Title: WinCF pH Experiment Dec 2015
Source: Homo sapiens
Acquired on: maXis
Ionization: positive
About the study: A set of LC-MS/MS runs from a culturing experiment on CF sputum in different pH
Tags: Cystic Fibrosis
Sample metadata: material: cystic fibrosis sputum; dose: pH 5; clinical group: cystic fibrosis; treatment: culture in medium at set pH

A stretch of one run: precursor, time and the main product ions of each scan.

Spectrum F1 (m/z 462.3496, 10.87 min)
462.351=100
459.448=8
293.112=8
255.212=10
235.116=9
219.217=8
201.171=9
161.129=8
137.057=9
123.116=9
121.071=8
117.067=8
112.122=11
111.117=10
111.068=8
109.103=9
105.070=9
102.096=10

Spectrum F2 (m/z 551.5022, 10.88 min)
536.494=8
506.490=8
494.566=16
462.457=8
293.136=8
282.274=22
264.268=100
254.248=11
252.265=51
219.209=9
162.999=9
135.120=8
123.041=8
111.120=28
109.099=8
109.065=13
107.089=8
95.087=12

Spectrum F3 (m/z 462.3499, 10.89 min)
462.350=100
449.986=9
417.321=8
404.367=8
402.435=8
337.243=9
293.187=8
241.211=10
238.152=8
217.086=9
197.098=9
195.088=15
173.133=9
131.092=9
125.134=9
121.104=8
111.116=14
105.072=8

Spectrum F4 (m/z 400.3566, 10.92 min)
400.356=100
398.211=7
361.265=8
356.298=8
333.167=9
297.338=7
296.108=9
288.232=7
260.178=7
230.086=8
205.126=9
176.001=7
149.030=8
148.982=10
135.119=8
135.084=8
128.140=8
121.107=10

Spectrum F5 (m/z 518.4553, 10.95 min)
518.453=100
515.382=9
501.398=8
499.299=8
491.538=8
429.367=9
347.331=9
327.249=9
307.177=7
270.259=10
267.118=7
242.947=11
236.905=8
221.120=10
218.914=8
137.102=7
127.078=10
105.071=8

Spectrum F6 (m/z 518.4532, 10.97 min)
518.452=100
515.558=18
515.447=22
495.814=16
471.409=20
471.378=18
459.533=17
459.418=17
459.239=17
340.181=18
329.284=15
323.334=18
296.303=17
289.174=18
262.167=19
260.201=18
207.124=19
76.009=17

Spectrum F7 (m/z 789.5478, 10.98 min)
789.545=100
787.603=16
786.586=14
713.024=6
581.521=6
495.563=7
494.569=21
479.288=8
354.151=7
341.127=6
337.195=6
318.973=6
307.152=6
265.104=6
184.074=22
177.164=6
157.029=7
149.110=8

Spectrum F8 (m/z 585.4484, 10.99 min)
585.446=100
583.590=38
583.493=12
582.582=30
541.538=11
529.416=11
503.398=12
429.455=14
311.289=39
299.312=11
298.310=11
255.063=14
226.954=10
186.122=11
181.088=10
130.157=11
123.113=16
97.107=10

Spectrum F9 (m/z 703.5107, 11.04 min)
703.519=100
701.574=13
645.552=19
643.489=23
585.526=15
494.566=18
439.939=12
439.351=13
437.778=14
399.123=14
343.179=14
335.260=13
321.047=12
294.940=14
286.873=12
207.121=13
139.092=15
134.035=14

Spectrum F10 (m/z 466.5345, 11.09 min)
466.532=100
464.310=10
427.334=12
399.269=10
366.136=10
343.212=12
322.277=10
315.189=9
303.145=11
226.951=11
196.864=11
195.079=10
183.151=12
173.081=12
165.084=10
163.921=14
149.023=11
135.000=10

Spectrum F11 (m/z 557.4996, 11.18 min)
557.498=100
555.538=10
555.477=10
513.423=9
495.574=12
489.411=10
322.205=11
321.289=11
256.832=10
254.251=9
226.946=16
218.921=14
216.923=13
200.866=11
174.940=9
166.097=10
165.094=10
109.070=11

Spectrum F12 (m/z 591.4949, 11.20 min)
591.494=100
589.445=26
533.474=16
531.471=35
529.454=20
510.542=11
494.556=16
336.236=13
300.982=11
250.884=12
231.085=11
226.952=11
185.120=12
179.180=17
167.175=14
153.116=13
151.152=12
110.109=13

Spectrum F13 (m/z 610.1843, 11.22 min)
418.998=11
415.039=10
400.980=15
373.076=10
357.067=32
356.070=40
355.069=100
300.055=8
299.062=27
285.007=18
282.315=9
281.048=11
266.997=9
240.098=10
239.094=14
221.083=19
149.044=18
147.064=10

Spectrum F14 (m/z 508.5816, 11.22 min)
508.580=100
506.572=19
469.399=8
461.345=8
428.448=8
409.275=8
381.195=8
375.235=9
339.184=8
322.241=7
282.289=11
271.276=10
254.159=8
162.999=8
137.069=8
120.990=9
117.093=10
97.077=9

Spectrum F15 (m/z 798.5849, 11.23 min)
798.585=100
686.449=14
665.445=13
527.109=13
494.594=33
406.200=15
378.905=14
275.088=14
254.822=13
226.950=24
203.030=17
180.147=13
166.094=13
158.958=16
140.905=14
117.065=15
116.078=14
115.080=17

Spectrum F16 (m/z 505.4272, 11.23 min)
505.429=73
503.413=98
493.514=69
459.319=76
434.079=67
335.267=84
301.175=65
281.075=70
257.090=76
245.109=66
237.113=70
226.269=66
193.008=82
176.096=68
163.146=66
159.111=100
148.984=70
143.047=64

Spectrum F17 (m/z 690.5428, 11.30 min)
690.542=100
687.444=8
670.579=8
620.762=9
576.480=8
562.507=8
561.507=48
560.496=57
494.561=12
423.263=8
370.976=11
345.163=9
300.269=12
284.149=9
282.062=9
197.081=9
156.111=7
136.084=11

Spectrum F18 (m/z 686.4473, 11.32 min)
686.440=11
684.467=5
630.519=6
561.505=27
560.502=100
559.307=7
494.581=7
493.259=6
407.271=6
308.328=6
253.077=9
233.233=6
216.925=6
196.111=6
193.124=7
153.030=8
148.979=6
138.109=6

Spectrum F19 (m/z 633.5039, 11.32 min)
633.505=83
631.488=100
573.481=28
572.601=19
572.487=25
571.472=65
563.502=25
562.507=31
495.579=23
335.267=22
335.180=20
309.135=20
300.062=20
286.318=18
276.174=27
264.265=21
165.166=19
133.098=19

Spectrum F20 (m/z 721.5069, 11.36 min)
719.539=10
717.570=8
685.522=13
685.433=100
664.453=12
663.453=21
607.382=9
591.496=9
587.446=8
551.340=11
305.301=8
282.286=10
233.172=9
184.979=8
184.075=11
135.010=7
125.069=9
115.073=9

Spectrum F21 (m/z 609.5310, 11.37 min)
609.537=100
607.511=20
607.433=15
606.483=19
475.448=12
433.288=13
371.220=13
341.307=14
328.343=12
301.203=12
236.061=12
233.157=13
223.883=13
216.919=15
150.044=14
144.111=16
133.086=12
119.089=12

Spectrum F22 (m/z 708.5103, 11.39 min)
706.562=18
706.432=17
687.472=24
664.461=49
663.453=100
659.174=15
648.641=17
640.514=17
639.496=32
609.418=17
608.386=63
607.390=65
579.972=17
553.341=20
552.336=24
551.326=58
241.051=19
207.061=22

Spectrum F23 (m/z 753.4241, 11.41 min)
751.506=5
689.434=5
687.438=18
686.830=6
686.440=34
685.644=4
685.434=100
685.315=4
670.476=4
664.462=14
663.449=20
607.392=14
560.494=10
551.336=7
370.333=5
226.946=4
184.078=6
94.065=5

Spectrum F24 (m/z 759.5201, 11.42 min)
665.466=12
664.457=15
663.450=34
609.396=10
608.390=11
607.395=24
552.330=10
551.324=35
184.073=15
101.112=10
101.070=9
100.087=10
99.090=11
99.083=17
98.071=49
97.077=100
96.917=11
95.061=19

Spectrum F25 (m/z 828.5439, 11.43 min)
168.114=3
167.128=3
167.098=10
166.097=100
166.063=2
165.112=13
164.118=3
163.094=3
162.999=3
162.104=3
125.071=2
124.087=13

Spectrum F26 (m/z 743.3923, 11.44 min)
687.438=17
686.568=11
686.436=45
685.439=100
685.183=13
639.594=13
609.539=12
560.491=11
491.154=13
454.293=11
452.172=12
420.861=11
345.048=12
277.215=11
266.712=12
258.826=10
226.945=12
184.070=14

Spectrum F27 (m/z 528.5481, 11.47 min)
528.550=100
526.338=14
471.330=12
343.182=13
324.801=11
286.271=13
274.939=17
247.016=13
235.176=17
216.918=11
213.024=11
211.255=16
205.046=12
195.096=14
192.009=10
149.134=12
135.003=14
132.099=12

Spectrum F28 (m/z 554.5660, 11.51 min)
554.565=100
552.527=12
551.627=17
551.458=10
407.158=12
311.232=12
310.327=13
299.002=11
298.308=14
282.311=24
268.260=11
265.274=10
264.269=10
254.829=10
226.950=20
184.977=10
158.986=11
144.002=14

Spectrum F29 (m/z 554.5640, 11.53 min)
554.565=100
552.552=10
551.565=8
520.585=8
494.712=9
494.564=7
465.522=12
438.206=8
328.271=8
282.311=12
268.266=8
263.191=11
263.122=9
226.948=13
216.916=18
197.933=9
177.013=8
112.072=7

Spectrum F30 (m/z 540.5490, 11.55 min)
540.551=100
538.575=6
537.580=14
520.499=5
427.285=6
284.300=6
283.288=6
282.277=18
281.191=4
275.045=4
266.279=6
265.273=36
264.267=88
253.273=8
252.266=17
220.999=4
208.887=8
185.819=4

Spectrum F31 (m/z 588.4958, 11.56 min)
588.498=34
586.600=18
530.470=29
529.459=28
361.359=16
325.325=38
324.310=25
323.304=56
317.250=18
309.298=35
308.292=45
307.310=17
307.284=40
306.277=100
305.294=20
248.891=17
149.016=17
106.953=15

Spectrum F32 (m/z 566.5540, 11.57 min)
564.628=19
509.587=18
508.583=21
493.531=16
373.230=20
332.180=14
329.259=13
327.242=14
303.058=14
292.258=14
283.277=20
282.317=24
282.280=66
264.266=100
242.936=14
158.965=26
139.099=15
109.033=16

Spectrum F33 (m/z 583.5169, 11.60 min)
583.519=100
581.584=19
581.272=15
580.710=17
580.583=18
540.446=15
523.595=21
522.596=43
423.430=14
325.317=13
311.293=14
308.298=21
307.313=14
306.275=18
291.033=15
281.098=14
264.270=16
253.073=15

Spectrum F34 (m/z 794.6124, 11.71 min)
794.612=100
757.424=15
582.883=11
524.614=13
522.602=20
465.947=12
402.813=11
368.789=14
306.901=10
294.929=12
248.932=10
195.127=12
166.092=14
157.126=12
141.139=12
136.005=13
130.160=13
130.097=15

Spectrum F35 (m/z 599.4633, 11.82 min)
599.463=100
597.306=10
463.285=6
461.358=7
411.061=7
339.325=8
312.297=13
311.292=39
308.159=7
229.200=7
223.889=7
218.927=7
204.830=7
200.953=7
158.965=10
150.978=8
132.985=7
111.120=6

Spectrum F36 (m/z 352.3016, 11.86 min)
352.300=100
350.361=10
350.176=15
310.196=15
279.019=12
230.149=14
216.922=11
214.245=13
195.983=9
158.961=12
149.089=14
148.981=23
146.080=14
140.147=18
137.134=10
137.102=17
124.087=13
123.085=21

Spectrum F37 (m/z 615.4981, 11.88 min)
615.498=100
613.600=16
576.127=18
557.494=29
481.279=18
358.136=18
332.833=17
283.088=19
280.096=18
279.185=17
242.854=19
235.018=17
226.950=38
218.915=16
216.920=66
208.892=28
123.115=21
121.066=18

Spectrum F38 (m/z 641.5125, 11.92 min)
641.507=100
622.705=13
574.517=16
535.505=12
477.497=12
460.479=11
409.102=12
357.260=12
308.070=13
287.157=12
278.910=11
242.130=13
219.044=15
183.973=12
148.980=16
139.151=13
135.008=15
123.115=12

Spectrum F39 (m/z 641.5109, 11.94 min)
641.511=100
639.469=13
638.585=15
638.485=11
603.528=11
575.509=14
574.510=11
444.379=15
373.231=11
346.957=10
312.988=10
296.868=10
287.157=10
260.997=13
191.028=10
133.085=19
122.097=10
95.086=11

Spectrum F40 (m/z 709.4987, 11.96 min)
643.519=12
642.511=36
641.511=100
448.831=8
442.335=7
389.205=7
328.987=7
327.229=9
316.203=8
278.913=7
260.948=9
256.816=8
237.119=7
235.024=9
216.922=8
127.089=9
122.091=8
114.099=7

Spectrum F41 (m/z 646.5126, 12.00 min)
646.507=100
589.289=16
588.512=20
587.499=22
585.482=42
527.475=17
525.491=22
501.313=16
322.277=18
279.092=17
272.073=19
264.264=19
256.822=22
236.933=21
216.925=19
187.097=25
179.148=18
98.079=21

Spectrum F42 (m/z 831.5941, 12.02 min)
831.595=100
523.593=18
522.586=11
438.214=8
428.263=14
423.205=8
420.882=7
383.158=7
373.015=7
329.165=7
292.870=8
291.684=9
286.101=17
285.097=8
267.105=8
226.948=18
216.927=17
133.084=8

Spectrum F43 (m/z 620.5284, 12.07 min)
620.534=84
618.595=100
618.500=36
617.500=67
560.495=38
559.511=36
555.582=37
551.301=33
499.450=33
458.774=34
348.803=35
287.163=32
279.979=32
267.183=37
231.094=51
226.954=32
216.129=32
118.972=40

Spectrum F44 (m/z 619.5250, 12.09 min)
619.527=100
617.477=35
617.404=16
616.492=22
560.513=15
559.498=42
539.996=24
416.906=17
395.042=16
346.864=17
311.122=17
288.941=15
256.819=16
226.948=15
219.132=16
177.118=52
148.931=19
139.148=17

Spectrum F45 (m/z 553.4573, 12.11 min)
553.459=100
551.630=11
550.629=29
535.563=11
338.339=13
300.306=9
284.292=13
282.313=21
270.313=21
268.298=17
264.266=16
254.282=20
226.950=14
210.886=12
158.965=10
156.992=9
140.153=11
107.049=17

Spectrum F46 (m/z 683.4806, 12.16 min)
616.494=32
615.496=100
613.477=9
613.339=9
609.427=11
545.524=12
359.257=9
303.226=15
296.303=10
294.284=11
274.877=9
256.822=9
222.084=9
216.920=13
178.027=9
164.010=10
152.079=11
123.068=10

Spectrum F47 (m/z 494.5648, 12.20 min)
494.565=100
492.295=5
469.304=4
467.699=3
421.224=4
413.330=3
301.206=4
279.161=3
272.293=4
267.160=3
244.299=4
242.277=3
230.104=4
226.257=5
221.004=4
202.122=3
184.104=3
111.095=4

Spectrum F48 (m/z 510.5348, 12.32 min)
508.580=100
507.320=11
507.290=12
469.374=15
455.340=13
453.484=11
453.331=11
417.495=12
288.998=11
282.002=10
239.148=13
221.217=12
191.030=11
189.011=10
184.985=11
178.975=11
124.095=13
120.986=10

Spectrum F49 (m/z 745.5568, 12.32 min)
745.564=100
633.440=15
611.546=23
542.028=13
470.390=16
412.845=15
340.954=12
327.040=13
298.971=14
293.170=14
264.851=20
258.063=12
244.921=14
242.921=13
239.049=13
222.885=17
216.922=27
189.117=13

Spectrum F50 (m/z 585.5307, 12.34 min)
585.533=100
582.611=11
524.605=8
522.597=15
520.421=10
325.360=8
325.318=18
308.293=47
307.309=10
301.214=10
226.954=10
216.918=9
195.107=7
191.025=9
175.043=8
144.109=7
136.084=9
131.164=9

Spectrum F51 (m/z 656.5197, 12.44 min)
597.520=9
590.536=20
589.530=51
588.530=100
518.526=12
462.204=9
361.272=9
345.122=10
299.201=9
291.118=9
251.006=10
233.150=10
223.895=14
205.001=10
203.056=9
200.954=9
158.969=11
113.130=9

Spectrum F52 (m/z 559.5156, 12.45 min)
559.517=100
557.454=15
515.413=8
445.409=8
350.382=8
308.295=12
307.322=8
301.178=8
282.280=13
281.287=13
254.831=9
210.182=9
206.889=8
205.100=9
197.078=8
162.996=13
124.086=15
96.923=9

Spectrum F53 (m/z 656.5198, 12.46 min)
654.498=9
653.398=10
609.108=10
591.535=10
589.539=37
588.629=12
588.532=100
463.949=11
434.286=10
342.240=11
340.162=9
334.928=12
276.934=11
269.133=10
266.858=10
266.257=12
144.102=12
102.067=17

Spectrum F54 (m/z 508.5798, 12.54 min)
508.580=100
506.437=11
465.234=11
395.260=13
393.053=11
385.055=11
362.160=12
287.171=12
283.837=14
238.112=14
194.134=12
193.107=12
188.028=14
158.958=10
148.982=14
120.987=12
110.108=11
107.968=24

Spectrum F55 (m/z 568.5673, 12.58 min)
301.292=13
300.283=29
283.278=33
282.310=14
282.278=53
267.049=13
265.270=45
264.268=100
256.262=17
252.267=28
252.031=14
237.245=14
236.232=19
226.951=14
196.011=13
172.091=13
133.061=14
124.089=19

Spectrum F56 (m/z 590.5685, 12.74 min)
588.531=31
587.534=8
357.211=6
336.323=6
329.219=6
327.338=6
326.330=7
325.320=48
317.212=7
309.299=15
308.376=7
308.294=100
307.307=25
278.913=5
261.074=10
206.896=6
190.929=6
135.003=9

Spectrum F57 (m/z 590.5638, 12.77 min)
588.532=20
588.458=13
587.544=17
524.210=8
398.147=9
335.128=8
326.323=18
325.319=22
323.312=11
310.304=9
309.297=9
308.294=100
307.314=15
305.298=8
256.829=8
200.951=8
191.063=8
175.129=9

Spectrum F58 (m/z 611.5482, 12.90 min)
611.547=100
609.672=4
609.337=17
583.392=4
577.502=5
439.334=4
410.151=4
390.382=5
285.948=4
284.290=4
282.308=4
265.253=5
254.140=5
166.099=5
151.146=4
130.099=5
124.087=6
109.099=4

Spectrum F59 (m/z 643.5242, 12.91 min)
643.527=100
641.510=30
641.344=27
587.530=30
586.508=20
586.026=23
585.517=31
460.492=22
308.296=20
213.080=19
206.987=25
193.193=22
177.158=20
165.171=33
144.099=22
139.148=19
123.120=23
107.964=19

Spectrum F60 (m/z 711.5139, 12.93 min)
663.461=11
645.531=11
644.527=45
644.182=11
643.525=100
643.425=10
592.489=10
591.486=18
468.154=15
430.899=10
354.188=11
226.999=9
196.852=10
177.116=12
147.049=10
133.088=11
132.099=12
124.089=12

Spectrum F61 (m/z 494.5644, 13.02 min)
494.565=100
492.362=12
492.314=10
454.314=10
435.215=10
388.174=11
355.293=10
317.056=12
301.872=11
287.167=11
279.155=11
260.913=12
247.160=10
200.858=10
132.987=10
111.125=12
107.966=19
106.953=11

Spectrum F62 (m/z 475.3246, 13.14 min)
475.325=100
431.283=8
417.369=8
415.236=8
404.079=8
349.226=8
254.828=8
240.110=8
226.954=8
216.924=19
197.131=10
191.080=9
183.008=8
175.959=8
172.111=8
135.121=8
120.995=8
96.044=9

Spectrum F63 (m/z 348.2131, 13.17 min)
331.191=9
290.165=9
289.160=10
231.137=16
230.139=100
207.144=8
206.140=37
190.093=8
189.108=15
166.098=9
165.108=13
162.091=9
156.051=9
155.052=9
149.088=16
148.088=49
139.972=8
124.088=12

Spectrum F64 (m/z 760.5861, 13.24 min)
760.580=10
618.527=6
617.514=8
608.573=4
550.609=5
546.638=4
395.051=7
335.267=5
277.211=4
260.823=4
256.820=4
239.239=5
187.074=4
185.078=15
184.072=100
177.119=13
166.092=6
112.896=5

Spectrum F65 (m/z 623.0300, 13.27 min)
623.032=100
621.261=21
558.009=28
540.100=20
540.001=49
470.873=18
456.019=19
441.044=22
370.952=19
332.941=20
330.660=22
263.992=21
221.049=20
184.072=41
168.000=17
155.982=18
144.075=23
96.924=18

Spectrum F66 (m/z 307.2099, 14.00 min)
211.067=14
190.012=12
184.974=13
174.977=13
171.011=25
164.902=14
160.982=10
156.022=13
154.999=12
153.004=30
139.028=14
139.005=25
138.006=34
137.007=100
122.995=17
121.013=72
118.997=21
98.978=10
